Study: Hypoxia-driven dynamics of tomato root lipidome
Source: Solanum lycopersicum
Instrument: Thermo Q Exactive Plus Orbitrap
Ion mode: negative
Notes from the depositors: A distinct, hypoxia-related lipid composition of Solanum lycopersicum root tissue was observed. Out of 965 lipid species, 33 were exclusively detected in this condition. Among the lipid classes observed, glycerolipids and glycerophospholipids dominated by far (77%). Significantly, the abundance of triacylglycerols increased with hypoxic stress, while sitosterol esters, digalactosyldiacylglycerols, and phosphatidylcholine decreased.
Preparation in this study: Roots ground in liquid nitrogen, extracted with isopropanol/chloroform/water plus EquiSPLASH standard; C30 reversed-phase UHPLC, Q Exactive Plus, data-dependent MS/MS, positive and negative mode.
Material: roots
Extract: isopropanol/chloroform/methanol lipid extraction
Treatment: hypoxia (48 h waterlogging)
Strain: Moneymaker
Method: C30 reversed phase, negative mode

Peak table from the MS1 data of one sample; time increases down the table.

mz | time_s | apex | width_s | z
129.0181 | 2100 | 8.6e4 | 226 | -
113.0237 | 2104 | 2.1e5 | 9 | -
103.0386 | 2104 | 1.6e5 | 10 | -
113.0225 | 2108 | 2.3e5 | 8 | -
112.9448 | 2109 | 2.3e5 | 12 | -
113.0228 | 2114 | 2.6e5 | 6 | -
112.9804 | 2116 | 2.0e5 | 25 | -
300.0677 | 2118 | 9.4e4 | 457 | -
160.8916 | 2118 | 9.2e4 | 123 | -
112.9802 | 2119 | 1.9e5 | 14 | -
103.0386 | 2123 | 1.9e5 | 67 | -
112.9802 | 2126 | 2.1e5 | 27 | -
112.9453 | 2131 | 2.3e5 | 20 | -
158.9899 | 2135 | 9.6e4 | 44 | -
113.0230 | 2138 | 2.5e5 | 14 | -
113.0229 | 2146 | 2.7e5 | 11 | -
112.9805 | 2150 | 2.5e5 | 24 | -
112.9450 | 2156 | 2.3e5 | 13 | -
112.9805 | 2156 | 2.3e5 | 17 | -
215.0093 | 2158 | 7.1e4 | 545 | -
113.0230 | 2161 | 2.6e5 | 10 | -
112.9802 | 2161 | 2.4e5 | 18 | -
117.9350 | 2167 | 3.6e5 | 44 | -
112.9804 | 2173 | 2.0e5 | 24 | -
112.9461 | 2177 | 2.0e5 | 11 | -
103.0386 | 2178 | 1.8e5 | 13 | -
112.9447 | 2181 | 2.1e5 | 10 | -
112.9809 | 2182 | 2.4e5 | 17 | -
113.0237 | 2185 | 2.2e5 | 6 | -
112.9459 | 2187 | 2.2e5 | 6 | -
158.9899 | 2188 | 9.2e4 | 74 | -
117.9350 | 2189 | 3.8e5 | 18 | -
112.9883 | 2189 | 2.5e5 | 237 | -
113.0228 | 2190 | 2.8e5 | 8 | -
112.9803 | 2191 | 2.5e5 | 34 | -
368.9615 | 2191 | 6.6e4 | 331 | -
116.9199 | 2196 | 3.2e5 | 5 | -
112.9802 | 2205 | 2.2e5 | 18 | -
112.9808 | 2211 | 2.2e5 | 6 | -
112.9443 | 2214 | 1.5e5 | 9 | -
113.0227 | 2216 | 2.6e5 | 11 | -
117.9350 | 2220 | 3.6e5 | 23 | -
112.9803 | 2222 | 2.1e5 | 12 | -
112.9806 | 2225 | 2.0e5 | 11 | -
112.9457 | 2226 | 2.3e5 | 17 | -
112.9907 | 2226 | 6.4e4 | 29 | -
113.0238 | 2228 | 1.9e5 | 5 | -
113.0229 | 2230 | 2.5e5 | 18 | -
112.9801 | 2230 | 2.1e5 | 12 | -
112.9458 | 2243 | 2.2e5 | 19 | -
117.9350 | 2246 | 3.5e5 | 15 | -
112.9807 | 2246 | 2.0e5 | 5 | -
113.0230 | 2251 | 2.6e5 | 9 | -
112.9799 | 2256 | 2.2e5 | 13 | -
113.0227 | 2261 | 2.2e5 | 9 | -
103.0386 | 2261 | 1.9e5 | 125 | -
113.0241 | 2262 | 1.4e5 | 8 | -
112.9804 | 2266 | 2.3e5 | 15 | -
117.9350 | 2267 | 3.4e5 | 9 | -
112.9465 | 2269 | 1.4e5 | 10 | -
113.0233 | 2270 | 2.6e5 | 11 | -
145.0495 | 2271 | 2.1e5 | 33 | -
112.9800 | 2275 | 2.4e5 | 20 | -
112.9450 | 2277 | 2.3e5 | 33 | -
113.0222 | 2278 | 2.0e5 | 6 | -
112.9463 | 2280 | 1.8e5 | 4 | -
113.0227 | 2285 | 2.6e5 | 7 | -
112.9895 | 2285 | 1.0e5 | 108 | -
112.9460 | 2293 | 1.6e5 | 4 | -
112.9806 | 2294 | 2.3e5 | 29 | -
520.9100 | 2294 | 2.0e5 | 189 | -
113.0225 | 2297 | 2.4e5 | 12 | -
112.9804 | 2298 | 2.1e5 | 19 | -
112.9809 | 2298 | 2.0e5 | 14 | -
158.9899 | 2298 | 8.5e4 | 17 | -
112.9454 | 2301 | 2.3e5 | 12 | -
100.9447 | 2301 | 1.3e5 | 140 | -
160.8916 | 2302 | 1.6e5 | 19 | -
235.9257 | 2302 | 1.6e5 | 21 | -
161.8930 | 2302 | 9.8e4 | 19 | -
249.9779 | 2302 | 8.1e4 | 112 | -
137.0344 | 2302 | 8.1e4 | 10 | -
203.9403 | 2302 | 6.3e4 | 140 | -
234.9292 | 2303 | 5.0e5 | 10 | -
233.9303 | 2303 | 4.7e5 | 10 | -
114.9327 | 2303 | 4.3e5 | 7 | -
230.9313 | 2303 | 4.1e5 | 8 | -
235.9307 | 2303 | 3.2e5 | 8 | -
238.9320 | 2303 | 3.0e5 | 10 | -
232.9297 | 2303 | 2.6e5 | 10 | -
162.8924 | 2303 | 2.3e5 | 20 | -
204.9398 | 2303 | 2.2e5 | 10 | -
202.9390 | 2303 | 1.6e5 | 28 | -
156.8938 | 2303 | 1.4e5 | 20 | -
201.9402 | 2303 | 1.4e5 | 11 | -
159.8929 | 2303 | 1.3e5 | 37 | -
198.9411 | 2303 | 1.3e5 | 8 | -
452.9228 | 2303 | 1.1e5 | 6 | -
164.8944 | 2303 | 9.0e4 | 37 | -
200.9394 | 2303 | 8.5e4 | 14 | -
206.9419 | 2303 | 8.4e4 | 8 | -
117.9235 | 2303 | 6.1e4 | 8 | -
114.9884 | 2305 | 1.8e5 | 201 | -
134.9203 | 2305 | 1.1e5 | 8 | -
264.9345 | 2305 | 1.0e5 | 5 | -
127.0364 | 2305 | 9.3e4 | 9 | -
157.0107 | 2305 | 8.3e4 | 9 | -
396.8910 | 2305 | 8.0e4 | 8 | -
158.8921 | 2305 | 6.7e4 | 24 | -
128.9583 | 2306 | 4.8e5 | 8 | -
117.9177 | 2306 | 4.0e5 | 8 | -
261.9141 | 2306 | 3.9e5 | 6 | -
260.9163 | 2306 | 3.9e5 | 6 | -
176.9124 | 2306 | 1.8e5 | 14 | -
328.9039 | 2306 | 1.6e5 | 5 | -
329.9015 | 2306 | 1.6e5 | 6 | -
262.9117 | 2306 | 1.3e5 | 6 | -
343.9949 | 2306 | 1.2e5 | 6 | -
226.9624 | 2306 | 9.3e4 | 11 | -
397.8889 | 2306 | 8.6e4 | 6 | -
116.9677 | 2306 | 8.1e4 | 20 | -
144.9780 | 2306 | 7.1e4 | 6 | -
100.9245 | 2308 | 4.5e5 | 23 | 1
131.9144 | 2308 | 3.7e5 | 26 | -
118.9255 | 2308 | 3.6e5 | 38 | -
118.9351 | 2308 | 1.3e5 | 26 | -
101.9227 | 2308 | 1.3e5 | 34 | -
328.8102 | 2308 | 8.4e4 | 6 | -
218.8774 | 2310 | 4.6e5 | 18 | -
224.8798 | 2310 | 4.3e5 | 19 | -
221.8783 | 2310 | 4.2e5 | 19 | -
101.9323 | 2310 | 4.1e5 | 52 | 1
312.8363 | 2310 | 2.9e5 | 8 | 1
228.9054 | 2310 | 2.7e5 | 22 | -
190.8876 | 2310 | 2.6e5 | 19 | -
184.8889 | 2310 | 2.0e5 | 18 | -
161.9175 | 2310 | 1.4e5 | 22 | -
189.8882 | 2310 | 1.4e5 | 17 | -
186.8872 | 2310 | 1.2e5 | 18 | -
235.0847 | 2310 | 1.1e5 | 18 | -
328.8312 | 2310 | 1.1e5 | 6 | -
116.9237 | 2310 | 9.2e4 | 16 | -
116.9688 | 2310 | 7.5e4 | 14 | -
326.8883 | 2310 | 6.8e4 | 6 | -
116.9309 | 2310 | 6.6e4 | 13 | -
274.8958 | 2311 | 5.2e5 | 23 | -
336.8556 | 2311 | 4.4e5 | 14 | 1
333.8560 | 2311 | 3.0e5 | 12 | -
130.9277 | 2311 | 2.9e5 | 22 | -
188.8870 | 2311 | 2.0e5 | 18 | -
335.8561 | 2311 | 2.0e5 | 14 | -
242.9056 | 2311 | 1.8e5 | 25 | -
187.8880 | 2311 | 1.8e5 | 18 | -
134.9206 | 2311 | 1.7e5 | 15 | -
275.8956 | 2311 | 1.3e5 | 21 | -
192.8896 | 2311 | 1.1e5 | 19 | -
115.9603 | 2311 | 9.4e4 | 11 | -
144.9791 | 2311 | 8.8e4 | 18 | -
160.9901 | 2311 | 8.5e4 | 17 | -
116.9313 | 2311 | 8.1e4 | 24 | -
116.8868 | 2311 | 6.9e4 | 20 | -
272.9014 | 2311 | 6.2e4 | 14 | -
334.8546 | 2313 | 2.9e5 | 12 | -
330.8570 | 2313 | 2.4e5 | 11 | 1
198.8637 | 2313 | 1.4e5 | 52 | -
236.0826 | 2313 | 1.2e5 | 21 | 1
102.9305 | 2313 | 1.1e5 | 30 | -
106.9170 | 2314 | 6.8e4 | 26 | -
144.9157 | 2314 | 6.8e4 | 19 | -
256.9063 | 2316 | 3.1e5 | 44 | -
147.9200 | 2316 | 2.2e5 | 19 | -
260.8990 | 2316 | 1.8e5 | 37 | -
115.9150 | 2316 | 1.1e5 | 17 | -
193.9306 | 2316 | 1.0e5 | 28 | -
115.8783 | 2316 | 9.8e4 | 8 | -
128.9272 | 2316 | 8.3e4 | 22 | -
260.8436 | 2316 | 7.7e4 | 27 | -
193.0376 | 2317 | 9.1e4 | 24 | -
117.9177 | 2318 | 4.6e5 | 45 | -
340.8595 | 2318 | 7.9e4 | 25 | -
148.9379 | 2319 | 1.0e5 | 34 | -
144.9281 | 2319 | 9.6e4 | 25 | -
202.8567 | 2319 | 9.1e4 | 27 | -
343.8528 | 2319 | 6.1e4 | 13 | -
115.9593 | 2320 | 1.0e5 | 10 | -
134.8936 | 2321 | 4.0e5 | 5 | -
228.8534 | 2323 | 1.6e5 | 37 | -
144.9164 | 2323 | 9.7e4 | 9 | -
148.9177 | 2324 | 2.0e5 | 27 | -
115.9151 | 2324 | 1.2e5 | 16 | -
144.8665 | 2324 | 8.8e4 | 20 | -
116.9236 | 2324 | 7.7e4 | 15 | -
358.8261 | 2324 | 7.7e4 | 29 | -
115.9157 | 2324 | 9.6e4 | 3 | -
307.8808 | 2324 | 7.1e4 | 37 | -
351.9071 | 2325 | 1.5e5 | 31 | -
115.9227 | 2328 | 7.8e4 | 52 | -
133.9223 | 2328 | 5.6e5 | 63 | -
217.8534 | 2328 | 6.8e4 | 43 | -
115.8793 | 2329 | 1.0e5 | 28 | -
114.9327 | 2329 | 4.5e5 | 82 | -
100.9245 | 2329 | 3.2e5 | 10 | -
147.9200 | 2329 | 2.1e5 | 18 | -
379.9384 | 2329 | 8.7e4 | 25 | 1
144.9282 | 2329 | 8.5e4 | 13 | -
144.9163 | 2329 | 8.0e4 | 8 | -
144.9166 | 2332 | 9.6e4 | 10 | -
293.1760 | 2332 | 4.1e5 | 3 | -
117.0179 | 2332 | 1.3e5 | 3 | -
279.0723 | 2332 | 1.1e5 | 3 | -
144.9793 | 2332 | 7.2e4 | 5 | -
144.9280 | 2333 | 8.9e4 | 15 | -
134.9205 | 2336 | 1.2e5 | 3 | -
115.9603 | 2336 | 7.7e4 | 2 | -
148.9177 | 2338 | 1.5e5 | 56 | -
115.9152 | 2339 | 1.0e5 | 15 | -
144.9164 | 2340 | 8.7e4 | 12 | -
144.9283 | 2341 | 8.8e4 | 12 | -
115.8779 | 2342 | 7.0e4 | 5 | -
117.9349 | 2342 | 5.2e5 | 2 | -
160.9344 | 2344 | 8.1e4 | 34 | -
115.9154 | 2347 | 9.7e4 | 6 | -
144.9165 | 2347 | 8.8e4 | 14 | -
115.9157 | 2347 | 8.4e4 | 3 | -
100.9245 | 2347 | 2.5e5 | 11 | -
193.9306 | 2348 | 8.0e4 | 13 | -
115.8779 | 2348 | 6.7e4 | 6 | -
144.9281 | 2350 | 7.7e4 | 12 | -
131.9144 | 2350 | 2.4e5 | 60 | -
147.9200 | 2350 | 1.8e5 | 25 | -
134.9205 | 2350 | 1.3e5 | 2 | -
115.9150 | 2350 | 9.6e4 | 6 | -
115.9594 | 2350 | 9.3e4 | 18 | 1
144.9167 | 2351 | 9.4e4 | 12 | -
144.8644 | 2354 | 6.2e4 | 11 | -
134.9206 | 2355 | 1.4e5 | 28 | -
117.9350 | 2355 | 5.1e5 | 7 | -
100.9245 | 2355 | 2.5e5 | 6 | -
144.9785 | 2356 | 7.7e4 | 4 | -
113.0230 | 2356 | 7.3e4 | 4 | -
117.9177 | 2359 | 3.7e5 | 7 | -
144.9280 | 2359 | 7.7e4 | 17 | -
115.9152 | 2362 | 9.4e4 | 21 | -
144.9169 | 2362 | 8.9e4 | 15 | -
115.8780 | 2362 | 6.8e4 | 4 | -
144.9791 | 2363 | 7.6e4 | 4 | 1
115.9604 | 2364 | 7.8e4 | 4 | -
100.9245 | 2365 | 2.8e5 | 5 | -
100.9245 | 2367 | 2.7e5 | 4 | -
130.9277 | 2367 | 2.4e5 | 11 | -
115.8784 | 2368 | 8.3e4 | 4 | -
144.8651 | 2368 | 7.6e4 | 4 | -
144.9281 | 2368 | 7.3e4 | 13 | -
113.9249 | 2370 | 5.7e5 | 7 | -
115.9154 | 2370 | 8.9e4 | 11 | -
115.8794 | 2370 | 8.3e4 | 6 | -
144.9164 | 2370 | 8.1e4 | 6 | -
144.8658 | 2370 | 8.0e4 | 9 | -
144.9798 | 2371 | 6.2e4 | 4 | -
117.9350 | 2371 | 5.2e5 | 11 | -
100.9245 | 2371 | 2.6e5 | 5 | -
147.9200 | 2371 | 1.5e5 | 12 | -
144.9283 | 2371 | 8.5e4 | 8 | -
118.9314 | 2372 | 6.4e4 | 51 | -
115.9158 | 2373 | 6.8e4 | 2 | -
115.9149 | 2374 | 8.4e4 | 2 | -
115.8781 | 2375 | 6.1e4 | 2 | -
115.9594 | 2376 | 7.9e4 | 6 | 1
144.9782 | 2376 | 7.0e4 | 6 | -
113.9249 | 2377 | 5.8e5 | 4 | -
130.9277 | 2377 | 2.1e5 | 7 | -
117.9349 | 2378 | 5.3e5 | 16 | -
144.9281 | 2378 | 7.9e4 | 9 | -
144.8665 | 2378 | 7.3e4 | 4 | -
117.9177 | 2378 | 3.5e5 | 9 | -
115.8792 | 2378 | 8.4e4 | 5 | -
113.0230 | 2380 | 7.8e4 | 6 | -
144.9164 | 2382 | 7.9e4 | 18 | -
115.9153 | 2383 | 7.9e4 | 10 | -
117.9177 | 2384 | 3.4e5 | 4 | -
115.9599 | 2384 | 8.2e4 | 4 | -
144.9783 | 2384 | 7.5e4 | 7 | -
115.9588 | 2386 | 6.6e4 | 3 | -
130.9277 | 2388 | 1.8e5 | 4 | -
117.9349 | 2390 | 4.6e5 | 6 | -
134.9206 | 2390 | 1.2e5 | 45 | -
117.9177 | 2390 | 3.4e5 | 5 | -
144.9188 | 2390 | 1.5e5 | 2 | -
115.9150 | 2390 | 8.3e4 | 10 | -
113.9249 | 2392 | 5.4e5 | 10 | -
115.9589 | 2395 | 6.6e4 | 3 | -
133.9223 | 2395 | 4.5e5 | 6 | -
117.9177 | 2395 | 3.2e5 | 5 | -
144.9282 | 2395 | 7.3e4 | 14 | -
115.8784 | 2396 | 7.8e4 | 4 | -
144.8656 | 2396 | 7.1e4 | 4 | -
117.9349 | 2397 | 4.5e5 | 5 | -
117.9177 | 2398 | 3.1e5 | 5 | -
113.0230 | 2398 | 7.5e4 | 14 | -
115.9154 | 2400 | 9.0e4 | 19 | -
117.9349 | 2402 | 4.8e5 | 4 | -
117.9177 | 2402 | 3.4e5 | 3 | -
115.8799 | 2402 | 7.2e4 | 4 | -
144.8671 | 2402 | 6.7e4 | 4 | -
133.9223 | 2402 | 4.5e5 | 23 | -
187.0968 | 2402 | 3.5e5 | 3 | 1
136.8904 | 2403 | 3.2e5 | 8 | -
156.9800 | 2403 | 2.6e5 | 63 | -
147.9200 | 2403 | 1.5e5 | 24 | -
135.8936 | 2403 | 1.1e5 | 7 | -
144.9784 | 2403 | 8.1e4 | 18 | -
128.0340 | 2403 | 7.7e4 | 4 | -
234.8196 | 2403 | 6.8e4 | 3 | -
279.0721 | 2403 | 6.2e4 | 3 | -
121.0281 | 2404 | 9.8e4 | 81 | -
193.9306 | 2404 | 6.4e4 | 15 | -
115.9599 | 2405 | 7.2e4 | 4 | -
113.9249 | 2406 | 5.4e5 | 3 | -
117.9177 | 2406 | 3.7e5 | 12 | -
144.9167 | 2408 | 7.6e4 | 17 | -
115.9154 | 2409 | 8.5e4 | 18 | -
115.9156 | 2409 | 8.1e4 | 11 | -
113.9249 | 2410 | 5.4e5 | 7 | -
131.9144 | 2410 | 2.4e5 | 30 | -
213.9180 | 2410 | 6.7e4 | 49 | -
144.9281 | 2411 | 7.7e4 | 31 | -
144.9165 | 2414 | 8.7e4 | 16 | -
118.9314 | 2414 | 6.5e4 | 16 | -
130.9277 | 2414 | 2.0e5 | 33 | -
115.9153 | 2414 | 8.2e4 | 3 | -
101.9227 | 2414 | 7.4e4 | 29 | -
115.9602 | 2417 | 7.9e4 | 3 | -
144.9794 | 2417 | 7.0e4 | 3 | -
113.9249 | 2418 | 5.2e5 | 6 | -
115.9151 | 2420 | 8.2e4 | 14 | -
115.9590 | 2421 | 7.0e4 | 5 | -
117.9177 | 2423 | 3.4e5 | 8 | -
130.9277 | 2423 | 2.2e5 | 10 | -
147.9200 | 2423 | 1.6e5 | 18 | -
144.8655 | 2424 | 7.7e4 | 13 | -
115.8787 | 2424 | 7.6e4 | 13 | -
193.9306 | 2424 | 7.4e4 | 10 | -
133.9223 | 2426 | 4.7e5 | 10 | -
144.9282 | 2426 | 8.2e4 | 17 | -
101.9400 | 2428 | 1.3e5 | 90 | -
115.9591 | 2430 | 8.0e4 | 3 | -
144.9777 | 2430 | 6.8e4 | 3 | -
115.9156 | 2431 | 8.3e4 | 16 | -
144.9164 | 2431 | 8.3e4 | 24 | -
115.9154 | 2431 | 7.7e4 | 10 | -
134.9206 | 2433 | 1.1e5 | 11 | -
117.9177 | 2434 | 3.4e5 | 17 | -
147.9200 | 2435 | 1.6e5 | 34 | -
113.0230 | 2436 | 7.4e4 | 7 | -
148.9379 | 2436 | 7.7e4 | 16 | -
115.9155 | 2437 | 7.2e4 | 6 | -
144.9282 | 2438 | 7.1e4 | 8 | -
115.9157 | 2438 | 6.5e4 | 2 | -
117.9349 | 2440 | 4.8e5 | 4 | -
144.9165 | 2440 | 7.4e4 | 8 | -
101.9400 | 2442 | 1.4e5 | 12 | -
113.0231 | 2442 | 6.4e4 | 6 | -
100.9245 | 2443 | 2.7e5 | 4 | -
115.9604 | 2443 | 7.5e4 | 7 | -
213.9180 | 2443 | 7.3e4 | 33 | -
117.9177 | 2448 | 3.3e5 | 9 | -
115.8797 | 2448 | 7.9e4 | 9 | -
100.9245 | 2449 | 2.6e5 | 2 | -
117.9350 | 2450 | 5.0e5 | 5 | -
115.9154 | 2451 | 7.8e4 | 15 | -
144.9162 | 2451 | 7.7e4 | 9 | -
144.9281 | 2451 | 8.7e4 | 13 | -
116.9237 | 2451 | 6.6e4 | 3 | -
117.9177 | 2454 | 2.8e5 | 3 | -
115.9153 | 2454 | 8.8e4 | 9 | -
144.9166 | 2456 | 7.5e4 | 7 | -
113.9249 | 2458 | 5.3e5 | 2 | -
